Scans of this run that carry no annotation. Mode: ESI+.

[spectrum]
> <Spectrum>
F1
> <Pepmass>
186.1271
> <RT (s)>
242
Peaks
186.1308, 930
183.1335, 46
182.1267, 64
181.1255, 417
180.0187, 68
169.0892, 53
165.1125, 47
164.1139, 136
163.1147, 999
145.1040, 243
127.0934, 193
99.0636, 46
89.0420, 46
75.0286, 57

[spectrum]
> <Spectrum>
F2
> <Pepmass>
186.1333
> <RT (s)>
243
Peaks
186.1309, 855
181.1236, 174
164.1197, 62
163.1131, 999
161.0961, 35
155.1062, 34
146.1108, 72
145.1044, 176
127.0939, 51
125.0946, 60
117.0779, 40
107.0527, 56
97.0462, 24
94.0345, 44

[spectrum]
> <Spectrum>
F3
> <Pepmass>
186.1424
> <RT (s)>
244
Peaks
182.1194, 65
181.9450, 41
181.1236, 475
165.1056, 50
164.1131, 196
163.1157, 999
161.8967, 43
145.1030, 289
134.0692, 49
108.0557, 22
107.0566, 53
95.0115, 64
93.0357, 82

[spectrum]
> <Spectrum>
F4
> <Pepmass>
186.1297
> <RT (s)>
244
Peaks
186.1306, 999
182.1242, 109
181.1248, 641
180.0209, 27
164.1134, 77
163.1138, 976
163.0738, 32
146.1047, 59
145.1027, 175
139.0811, 32
127.0934, 119
122.0743, 54
101.0388, 30
89.0414, 35

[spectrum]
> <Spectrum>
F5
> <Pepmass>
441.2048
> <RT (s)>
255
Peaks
441.2095, 999
439.2321, 165
399.0297, 60
389.2861, 74
355.1192, 58
324.0989, 80
311.1452, 55
309.2036, 52
295.1643, 64
267.1098, 70
253.1473, 55
233.0702, 59
179.0637, 89
175.1368, 86

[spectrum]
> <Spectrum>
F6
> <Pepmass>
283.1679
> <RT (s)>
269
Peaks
281.2064, 178
281.1786, 172
266.1485, 270
229.1606, 275
190.1298, 230
189.1268, 258
133.0678, 253
107.0516, 999
86.0613, 195
85.0982, 390

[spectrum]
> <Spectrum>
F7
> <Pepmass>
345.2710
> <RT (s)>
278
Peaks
343.1883, 105
342.0836, 88
323.0258, 69
309.2087, 65
303.0079, 63
302.0178, 75
295.0258, 117
289.0747, 86
243.1732, 115
227.2212, 266
226.2152, 999
198.1449, 65
183.0638, 92
173.0960, 111

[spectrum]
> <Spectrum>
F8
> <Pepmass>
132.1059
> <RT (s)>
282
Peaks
97.9896, 525
86.0941, 999

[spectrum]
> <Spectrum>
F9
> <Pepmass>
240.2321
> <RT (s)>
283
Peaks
240.2295, 999
223.1664, 145
190.9576, 111
183.1726, 52
113.1316, 174

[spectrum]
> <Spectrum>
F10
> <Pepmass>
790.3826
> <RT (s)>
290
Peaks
409.1642, 155
407.2005, 26
406.2057, 40
405.2476, 30
405.2139, 109
404.2052, 442
389.1858, 58
388.1834, 187
387.1802, 999
342.0200, 33
267.1212, 168
129.0542, 53
121.0633, 86
105.0692, 296

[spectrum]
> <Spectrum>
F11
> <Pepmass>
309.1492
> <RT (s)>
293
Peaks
255.0997, 666
252.0756, 999
249.2345, 624
236.0789, 652
224.1353, 583
223.0623, 694
186.0656, 707
171.0736, 707
162.0647, 485
161.0584, 416
147.0787, 610
133.0629, 652
131.0435, 735
107.0503, 887

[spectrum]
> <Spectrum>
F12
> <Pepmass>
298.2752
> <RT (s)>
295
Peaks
296.2895, 126
281.2679, 203
280.2657, 999
280.1580, 138
257.2497, 209
250.2541, 311
239.2406, 159
227.1283, 144
220.0327, 209
197.1999, 159
183.1718, 123
181.0540, 150
128.0701, 215
103.0698, 182

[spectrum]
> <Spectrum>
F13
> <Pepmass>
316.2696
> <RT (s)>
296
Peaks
314.2468, 66
299.2803, 124
298.2723, 215
281.2689, 248
280.2629, 999
279.2578, 49
278.2422, 115
264.0943, 77
263.0482, 51
250.2544, 171
249.2443, 62
245.0984, 53
197.1959, 81
155.1497, 77

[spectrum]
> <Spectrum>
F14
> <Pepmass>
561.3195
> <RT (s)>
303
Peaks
544.3190, 404
543.3165, 999
525.3080, 261
402.2255, 331
401.2260, 281
387.2495, 516
383.1947, 241
374.2238, 251
369.2240, 321
356.2193, 245
355.2191, 278
227.1220, 652
213.1072, 576
189.1063, 476

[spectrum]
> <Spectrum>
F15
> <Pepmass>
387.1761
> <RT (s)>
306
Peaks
269.1197, 65
268.2622, 67
267.1268, 212
228.9165, 65
181.1187, 73
137.0568, 64
132.0706, 73
131.0677, 167
120.0509, 124
119.0485, 999
113.0650, 147
105.0704, 159
95.0446, 72
91.0529, 69

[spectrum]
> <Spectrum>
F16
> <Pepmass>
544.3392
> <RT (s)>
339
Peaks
544.3444, 728
487.3391, 53
428.2997, 52
385.2797, 66
331.1847, 60
329.1665, 66
323.1865, 54
260.9307, 55
185.0732, 72
184.0732, 999
183.1045, 60
153.0896, 56
121.0640, 59
86.0951, 54

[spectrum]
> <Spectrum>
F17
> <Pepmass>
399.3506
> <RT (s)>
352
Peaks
297.2992, 204
296.2950, 999

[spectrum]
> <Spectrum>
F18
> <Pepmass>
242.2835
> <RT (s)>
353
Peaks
242.2832, 999
123.1162, 135

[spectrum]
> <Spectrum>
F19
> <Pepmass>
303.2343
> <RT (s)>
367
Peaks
301.2960, 333
298.9146, 999
286.2231, 679
269.1398, 704
219.1404, 820
215.1747, 359
201.1413, 346
187.1597, 448
183.1187, 576
180.1067, 666
171.9790, 563
161.1301, 333
145.0652, 679
107.0804, 461

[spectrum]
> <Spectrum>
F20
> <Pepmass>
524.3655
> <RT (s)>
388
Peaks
524.3696, 999
506.3573, 41
483.1800, 45
444.3416, 116
443.3325, 458
361.2459, 46
242.1532, 44
227.1214, 86
189.1122, 47
185.0772, 98
184.0732, 752
133.0900, 75
112.0813, 40
104.1051, 211

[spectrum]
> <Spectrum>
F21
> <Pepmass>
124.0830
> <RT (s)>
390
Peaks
124.0898, 999
124.0330, 438
123.0904, 119

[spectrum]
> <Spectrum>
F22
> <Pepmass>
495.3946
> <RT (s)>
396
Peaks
495.3937, 999
493.3057, 307
407.3459, 205
328.2048, 201
327.1960, 319
301.2725, 377
296.0645, 274
293.2212, 205
258.2493, 254
257.2495, 340
257.0228, 201
247.0787, 237
245.1493, 323
185.1292, 274

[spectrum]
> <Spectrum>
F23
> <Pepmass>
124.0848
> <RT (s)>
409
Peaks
124.0882, 999
82.6414, 18

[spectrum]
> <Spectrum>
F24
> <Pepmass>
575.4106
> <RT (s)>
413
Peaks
575.4066, 999
539.3046, 38
496.4212, 150
479.3838, 45
387.3145, 37
284.2631, 45
227.1233, 91
203.1257, 47
197.2291, 47
173.1134, 38
133.0844, 69
123.0381, 51
111.1157, 41
85.0795, 57

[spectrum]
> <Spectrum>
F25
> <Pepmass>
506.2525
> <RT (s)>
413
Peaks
490.2318, 376
489.2219, 388
489.1876, 160
488.3090, 124
419.3408, 114
315.2838, 109
250.1175, 112
249.1109, 619
214.9541, 150
187.0309, 179
185.0910, 112
106.0694, 158
105.0694, 999
95.0521, 133

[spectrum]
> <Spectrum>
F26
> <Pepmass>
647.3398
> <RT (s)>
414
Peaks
647.3410, 999
645.3900, 28
528.4031, 38
527.3920, 50
397.2435, 20
347.2530, 20
302.1578, 21
251.0883, 21
239.0738, 19
177.1140, 25
133.0833, 47
117.0951, 48
99.0835, 19
89.0649, 19

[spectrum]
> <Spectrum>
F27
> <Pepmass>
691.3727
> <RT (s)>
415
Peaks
691.3699, 999
689.3920, 34
575.3546, 32
571.4081, 100
454.2528, 43
372.2840, 36
287.6905, 38
265.1732, 32
245.1465, 66
227.1278, 32
175.1291, 80
146.0951, 33
109.0311, 53
89.0563, 38

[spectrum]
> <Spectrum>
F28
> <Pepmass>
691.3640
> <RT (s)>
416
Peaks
691.3656, 999
611.4785, 37
573.4290, 40
572.4163, 66
571.4303, 91
381.2172, 38
379.3490, 36
199.1217, 44
177.1130, 57
175.1313, 63
157.1276, 38
133.0856, 88
117.0934, 41
101.0926, 43

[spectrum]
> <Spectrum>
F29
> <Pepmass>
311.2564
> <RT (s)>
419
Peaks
311.2549, 999
297.1899, 77
227.2049, 56
169.1908, 57
139.1504, 77
111.1219, 99

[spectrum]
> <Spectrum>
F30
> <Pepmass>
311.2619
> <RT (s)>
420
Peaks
303.1867, 605
293.2638, 605
239.0891, 745
238.2174, 352
226.2565, 999
151.1411, 253

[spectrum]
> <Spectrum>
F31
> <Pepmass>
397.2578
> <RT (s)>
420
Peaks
395.3603, 570
379.3267, 156
317.2405, 153
298.3195, 180
296.2913, 186
251.0818, 216
242.9295, 156
217.1047, 194
202.1666, 161
187.0283, 309
169.1101, 156
145.1039, 207
137.1294, 142
107.0688, 999

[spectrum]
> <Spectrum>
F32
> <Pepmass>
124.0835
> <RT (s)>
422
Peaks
124.4363, 20
124.0861, 999
124.0352, 134
123.0904, 58

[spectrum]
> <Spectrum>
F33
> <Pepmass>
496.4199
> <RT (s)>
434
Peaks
496.4271, 912
481.4056, 107
480.3952, 369
479.3985, 999
391.3453, 75
329.3077, 45
285.2786, 64
284.1755, 67
283.1776, 219
178.1168, 45
177.1120, 225
133.0871, 131
91.0673, 46
89.0574, 121

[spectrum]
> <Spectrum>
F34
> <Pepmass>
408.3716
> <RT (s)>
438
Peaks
393.3502, 25
393.3107, 35
392.3460, 157
391.3423, 999
285.2808, 42
197.2316, 46
195.1212, 188
191.0717, 35
177.1096, 68
172.9879, 38
151.0930, 35
133.0881, 119
91.0749, 25
89.0648, 72

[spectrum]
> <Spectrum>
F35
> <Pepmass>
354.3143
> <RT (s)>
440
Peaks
350.3205, 66
349.3109, 139
332.3064, 90
331.3062, 999
314.3010, 75
307.2629, 83
219.1392, 58
141.1055, 86
125.0808, 91
123.1153, 71
114.0738, 65
99.0641, 86
95.0200, 103
94.0357, 80

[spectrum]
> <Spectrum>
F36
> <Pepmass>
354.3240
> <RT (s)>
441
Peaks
349.3079, 126
334.2990, 60
333.3084, 66
332.3087, 266
331.3015, 999
314.2972, 93
313.2973, 199
269.2517, 66
251.2822, 71
147.0801, 94
135.0807, 56
117.0715, 165
109.0996, 61
95.0230, 51

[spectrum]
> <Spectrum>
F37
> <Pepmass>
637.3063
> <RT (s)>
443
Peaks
637.3083, 999
635.4213, 36
585.4246, 24
582.2432, 143
581.2432, 320
527.1829, 47
526.1979, 41
525.1791, 115
449.1621, 23
393.0841, 123
337.0221, 203
326.2045, 25
239.0467, 30
177.1116, 36

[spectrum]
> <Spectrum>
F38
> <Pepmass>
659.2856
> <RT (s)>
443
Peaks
659.2888, 999
656.4527, 122
639.3135, 146
499.2650, 115
468.3529, 183
418.2686, 110
315.1444, 119
264.9282, 137
256.1541, 170
247.2002, 110
139.0777, 155
133.0882, 234
117.0938, 148
89.0617, 144

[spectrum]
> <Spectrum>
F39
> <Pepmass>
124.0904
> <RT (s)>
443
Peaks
124.0896, 999
124.0569, 86
124.0341, 180
123.0933, 159

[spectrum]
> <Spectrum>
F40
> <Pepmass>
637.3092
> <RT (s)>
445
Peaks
637.3036, 849
635.4359, 176
582.2726, 282
582.2408, 503
581.2424, 999
559.4346, 115
525.1829, 104
491.3901, 95
470.8784, 113
393.0888, 291
338.0305, 132
337.0228, 744
237.1081, 97
177.1152, 152

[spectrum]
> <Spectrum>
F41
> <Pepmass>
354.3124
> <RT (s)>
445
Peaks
354.3131, 915
349.3234, 73
338.0778, 121
332.3050, 259
331.3030, 999
313.2912, 276
231.2208, 74
214.1280, 94
164.1202, 84
139.1522, 91
131.0909, 160
123.0821, 121
117.0721, 150
111.1157, 70

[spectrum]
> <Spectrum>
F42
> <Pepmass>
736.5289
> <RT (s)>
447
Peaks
736.5185, 999
640.3459, 67
489.2790, 56
479.4903, 48
451.3380, 53
424.2491, 68
409.1668, 79
325.2067, 61
255.2242, 57
241.1540, 50
219.1195, 68
177.1120, 57
176.1332, 64
117.0907, 122

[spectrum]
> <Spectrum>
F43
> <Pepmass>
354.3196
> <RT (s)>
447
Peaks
354.3165, 999
332.3066, 500
331.3029, 748
313.2950, 254
255.0760, 78
191.1503, 89
163.1140, 91
131.0847, 74
114.0809, 100
113.0766, 73
99.0606, 69
97.1025, 82
97.0468, 69
85.0661, 82

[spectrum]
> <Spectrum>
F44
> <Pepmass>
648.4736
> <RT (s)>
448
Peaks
648.4711, 999
603.4678, 18
437.3322, 18
375.2120, 24
373.1631, 23
357.3206, 25
333.1856, 22
315.2269, 18
177.1092, 67
175.1259, 22
159.1130, 21
133.0833, 21
119.0859, 31
92.0795, 23

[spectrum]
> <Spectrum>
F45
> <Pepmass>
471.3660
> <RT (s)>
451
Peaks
471.3618, 999
469.3297, 36
453.1079, 31
442.2926, 22
435.3297, 24
412.3229, 26
332.2183, 21
314.2764, 10
276.0377, 16
275.2099, 33
229.1584, 19
173.1340, 20
121.0931, 40
101.0579, 17

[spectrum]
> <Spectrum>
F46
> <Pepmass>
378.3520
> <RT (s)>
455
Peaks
363.3435, 79
362.3308, 201
361.3280, 999
342.1714, 53
333.1582, 66
316.8935, 67
151.0951, 329
132.9967, 84
107.0735, 86
89.0580, 63
85.1042, 110

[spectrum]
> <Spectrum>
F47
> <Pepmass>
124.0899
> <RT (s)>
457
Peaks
124.0864, 999
124.0363, 116
123.0832, 40

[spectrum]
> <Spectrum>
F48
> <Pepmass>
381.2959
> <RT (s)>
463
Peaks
377.7634, 552
241.1240, 867
195.1730, 736
160.0822, 999

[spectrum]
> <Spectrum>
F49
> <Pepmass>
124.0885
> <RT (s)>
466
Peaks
124.0870, 999
124.0331, 115

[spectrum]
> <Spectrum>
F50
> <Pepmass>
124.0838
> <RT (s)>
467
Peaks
124.0865, 999
124.0384, 107
123.0921, 55

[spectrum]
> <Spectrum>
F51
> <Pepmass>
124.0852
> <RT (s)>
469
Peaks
124.0883, 999
106.0275, 24

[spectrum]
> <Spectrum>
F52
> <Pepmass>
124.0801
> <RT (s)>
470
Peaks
124.0859, 999
124.0344, 99
123.0903, 102

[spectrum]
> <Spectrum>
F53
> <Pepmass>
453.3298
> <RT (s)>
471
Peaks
453.3361, 999
451.2306, 87
450.3672, 73
415.3568, 65
371.1450, 62
306.2128, 61
295.2415, 78
237.0945, 91
233.1145, 108
227.1772, 116
197.0824, 81
179.1022, 102
156.0187, 75
103.0358, 103

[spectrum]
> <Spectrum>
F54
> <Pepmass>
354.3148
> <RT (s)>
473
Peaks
354.3192, 887
333.2986, 67
332.3030, 337
331.3047, 999
313.2867, 243
295.2700, 63
135.0827, 46
131.0894, 152
125.1255, 54
121.0676, 70
117.0731, 189
115.0551, 47
99.0652, 79
77.0089, 53

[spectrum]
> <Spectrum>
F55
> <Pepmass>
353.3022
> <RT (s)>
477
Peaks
353.3038, 361
349.3172, 77
332.3064, 100
331.3025, 999
313.2916, 81
295.2822, 62
206.1096, 41
131.0943, 62
125.0443, 37
121.0688, 53
117.0747, 62
96.0223, 39
95.0174, 34
79.0170, 51

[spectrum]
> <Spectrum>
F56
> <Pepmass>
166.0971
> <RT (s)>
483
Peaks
166.1001, 999
143.9707, 79
124.9961, 32
124.0860, 354

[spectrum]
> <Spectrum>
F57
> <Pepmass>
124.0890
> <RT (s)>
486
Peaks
124.0876, 999
124.0362, 250
123.0938, 51

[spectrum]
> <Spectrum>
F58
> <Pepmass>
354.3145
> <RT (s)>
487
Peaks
354.3171, 999
349.3088, 49
332.3083, 220
331.3037, 828
314.2981, 61
313.2906, 231
295.2791, 48
147.0847, 45
131.0887, 65
117.0807, 41
113.1309, 53
101.0374, 42
95.0154, 93
93.0361, 42

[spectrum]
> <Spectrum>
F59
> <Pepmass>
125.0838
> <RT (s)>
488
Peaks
125.0859, 367
124.9209, 23
124.0862, 999
124.0353, 83

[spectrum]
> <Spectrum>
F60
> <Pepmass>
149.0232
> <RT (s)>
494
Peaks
149.0229, 999
107.0647, 180

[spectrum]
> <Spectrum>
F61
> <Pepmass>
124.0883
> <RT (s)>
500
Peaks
124.0858, 999
107.0578, 7

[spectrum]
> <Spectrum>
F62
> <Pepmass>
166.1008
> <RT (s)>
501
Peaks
166.0968, 999
149.0706, 33
149.0187, 32
148.0891, 29
125.0901, 69
124.0865, 305
85.0375, 38

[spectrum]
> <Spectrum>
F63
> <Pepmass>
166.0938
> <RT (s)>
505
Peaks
166.0966, 999
148.0847, 25
142.9662, 37
130.1432, 13
125.0698, 71
124.0857, 227

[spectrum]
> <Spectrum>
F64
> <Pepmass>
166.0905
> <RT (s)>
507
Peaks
148.0780, 296
125.0824, 160
124.0841, 999

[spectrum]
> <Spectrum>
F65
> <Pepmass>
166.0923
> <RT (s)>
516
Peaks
149.0930, 60
125.0837, 116
124.0885, 999
108.0583, 113
107.0617, 118
92.8624, 33
83.0575, 99

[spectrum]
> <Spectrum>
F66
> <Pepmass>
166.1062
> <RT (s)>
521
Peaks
125.0706, 205
124.0855, 999
112.0546, 138
83.0568, 106

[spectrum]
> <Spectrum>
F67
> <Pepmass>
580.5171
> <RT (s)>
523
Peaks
580.5221, 690
564.4852, 562
563.4887, 880
559.3902, 170
313.3107, 999
309.1375, 158
256.2690, 187
255.2681, 836
197.2251, 357
175.1321, 259
117.0901, 178
111.1204, 229
107.9653, 166
99.1151, 178

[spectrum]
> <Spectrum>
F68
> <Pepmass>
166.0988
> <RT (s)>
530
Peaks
166.0956, 999
162.0729, 8
148.0858, 33
125.0685, 18
124.0862, 103
107.0610, 29

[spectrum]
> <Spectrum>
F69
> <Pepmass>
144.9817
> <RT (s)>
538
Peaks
144.9838, 999
122.9701, 58
121.9666, 608
104.0439, 280
102.0717, 85

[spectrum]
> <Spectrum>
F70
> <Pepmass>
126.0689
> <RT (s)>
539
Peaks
124.0861, 999
84.0439, 967

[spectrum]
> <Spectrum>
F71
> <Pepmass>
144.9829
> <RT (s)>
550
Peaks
144.9812, 999
131.9552, 166
128.0676, 144
123.0373, 55
121.9665, 757
104.0468, 154

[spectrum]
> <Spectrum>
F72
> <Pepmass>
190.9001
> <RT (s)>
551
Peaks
131.0375, 974
105.0041, 999

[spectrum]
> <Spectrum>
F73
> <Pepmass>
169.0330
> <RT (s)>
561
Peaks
169.0328, 999
152.0059, 174
151.0116, 302
129.1052, 240
109.0029, 203
107.0619, 302

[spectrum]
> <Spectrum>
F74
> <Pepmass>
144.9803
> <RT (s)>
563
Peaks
144.9830, 999
131.9652, 187
121.9657, 790
104.0422, 48

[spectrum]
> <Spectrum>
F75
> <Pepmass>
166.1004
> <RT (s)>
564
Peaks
166.0964, 999
124.0872, 132
123.0864, 54

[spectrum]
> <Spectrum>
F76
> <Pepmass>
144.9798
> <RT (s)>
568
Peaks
131.9578, 117
126.0236, 83
121.9628, 999
104.0415, 270
103.9502, 277
103.0482, 142
101.0693, 142
85.0361, 149

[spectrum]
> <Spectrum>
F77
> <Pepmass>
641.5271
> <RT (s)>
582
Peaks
641.5285, 999
639.5054, 8
618.8120, 8
597.9191, 12
509.3988, 10
386.9501, 11
329.2064, 20
311.3097, 15
254.0988, 15
215.1359, 10
191.1747, 14
188.9051, 10
176.0646, 9
173.0109, 13

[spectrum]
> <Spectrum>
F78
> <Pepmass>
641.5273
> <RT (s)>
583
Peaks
641.5314, 999
499.2119, 9
478.2719, 7
467.4084, 10
464.3637, 7
451.0005, 8
423.9738, 10
357.2179, 7
328.9189, 8
313.3533, 8
312.3355, 7
233.0293, 8
170.9751, 8
147.1173, 9

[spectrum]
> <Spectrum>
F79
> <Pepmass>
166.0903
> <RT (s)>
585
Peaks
149.0796, 315
148.1680, 48
148.0909, 324
137.1132, 241
126.0903, 74
125.0883, 188
124.0854, 999
109.0633, 70

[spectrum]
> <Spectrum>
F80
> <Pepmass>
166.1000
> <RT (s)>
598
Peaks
166.0982, 999
124.0889, 29

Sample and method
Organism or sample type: Homo sapiens
Mass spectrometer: maXis
Preparation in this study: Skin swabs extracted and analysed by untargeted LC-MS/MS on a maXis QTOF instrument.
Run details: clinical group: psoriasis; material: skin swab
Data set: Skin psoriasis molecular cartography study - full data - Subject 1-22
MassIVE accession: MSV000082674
